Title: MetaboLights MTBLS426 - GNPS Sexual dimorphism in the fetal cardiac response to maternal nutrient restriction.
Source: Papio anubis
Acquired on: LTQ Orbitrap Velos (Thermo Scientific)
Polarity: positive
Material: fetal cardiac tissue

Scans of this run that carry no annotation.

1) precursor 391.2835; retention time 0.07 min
71.0794 : 9
113.1021 : 27
148.8879 : 96
166.9226 : 24
261.1209 : 7
278.2281 : 4
279.1438 : 100
293.0822 : 3
355.0214 : 5
373.3986 : 4
374.4156 : 3
384.4044 : 4

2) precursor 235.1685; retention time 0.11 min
99.9756 : 24
108.9825 : 7
122.9688 : 14
135.0326 : 22
137.0373 : 8
147.0737 : 23
174.9433 : 37
175.9108 : 25
177.1230 : 19
179.0388 : 48
189.1249 : 16
207.1950 : 9
217.1485 : 100
226.0296 : 6

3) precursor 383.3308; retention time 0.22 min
148.9225 : 12
163.2099 : 17
191.1584 : 14
247.1497 : 23
257.1540 : 12
284.9595 : 17
295.0788 : 12
322.9376 : 23
324.0119 : 21
339.9700 : 19
340.9743 : 20
342.8254 : 15
365.3672 : 100
366.4409 : 12

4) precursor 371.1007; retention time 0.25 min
128.8937 : 18
147.0307 : 10
234.2879 : 9
241.1944 : 8
247.2754 : 5
259.1960 : 36
308.2666 : 6
311.2303 : 5
325.2092 : 5
327.1169 : 11
353.0548 : 22
354.1392 : 14
355.0844 : 100
356.0163 : 6

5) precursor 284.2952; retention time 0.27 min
99.9877 : 12
131.1310 : 17
156.9944 : 14
167.0247 : 34
187.2371 : 18
207.2537 : 24
224.1957 : 22
225.1690 : 26
241.1140 : 26
243.7962 : 30
248.2702 : 38
261.2813 : 26
266.2671 : 100
267.1646 : 89

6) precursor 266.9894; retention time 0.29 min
123.0727 : 10
163.1056 : 8
185.1153 : 8
207.1073 : 18
211.1450 : 17
221.1346 : 10
222.9690 : 17
224.1260 : 8
225.1118 : 15
231.0840 : 25
235.2657 : 8
239.2772 : 8
249.2480 : 100
250.8754 : 8

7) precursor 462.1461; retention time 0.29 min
141.1346 : 13
153.1883 : 5
165.1588 : 5
199.0062 : 6
332.2524 : 4
403.1175 : 18
404.4245 : 8
406.1402 : 5
419.0771 : 4
419.8289 : 8
444.0565 : 21
445.1625 : 100
446.0685 : 4
453.6917 : 10

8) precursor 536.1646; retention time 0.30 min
281.1760 : 31
297.1423 : 3
299.0880 : 4
462.2990 : 3
476.2599 : 5
500.0815 : 6
503.0801 : 46
509.9764 : 4
517.9104 : 9
519.1630 : 100

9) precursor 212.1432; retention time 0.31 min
109.0535 : 3
142.9415 : 3
145.1774 : 3
145.9362 : 3
183.9402 : 3
189.0082 : 3
212.1430 : 100

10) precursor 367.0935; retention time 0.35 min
145.0542 : 14
146.9944 : 14
177.0305 : 14
203.1759 : 13
217.0214 : 22
233.1122 : 14
245.1883 : 14
287.0060 : 14
293.0998 : 14
307.1343 : 19
309.2210 : 100
335.1386 : 16
340.0456 : 57
349.0364 : 72

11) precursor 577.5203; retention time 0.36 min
135.1135 : 28
148.9754 : 29
239.1804 : 70
247.2966 : 27
265.2948 : 100
313.3891 : 28
321.3143 : 20
347.4170 : 24
481.8338 : 37
492.9273 : 24
521.3990 : 21
532.9003 : 50
534.7362 : 37
561.3984 : 21

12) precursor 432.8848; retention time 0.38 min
169.0093 : 8
179.1355 : 9
224.9478 : 15
233.1128 : 20
271.2188 : 8
275.2637 : 15
320.9414 : 100
322.9166 : 83
373.2046 : 16
375.1065 : 15
387.3169 : 11
414.7038 : 29
415.3338 : 58
424.2695 : 18
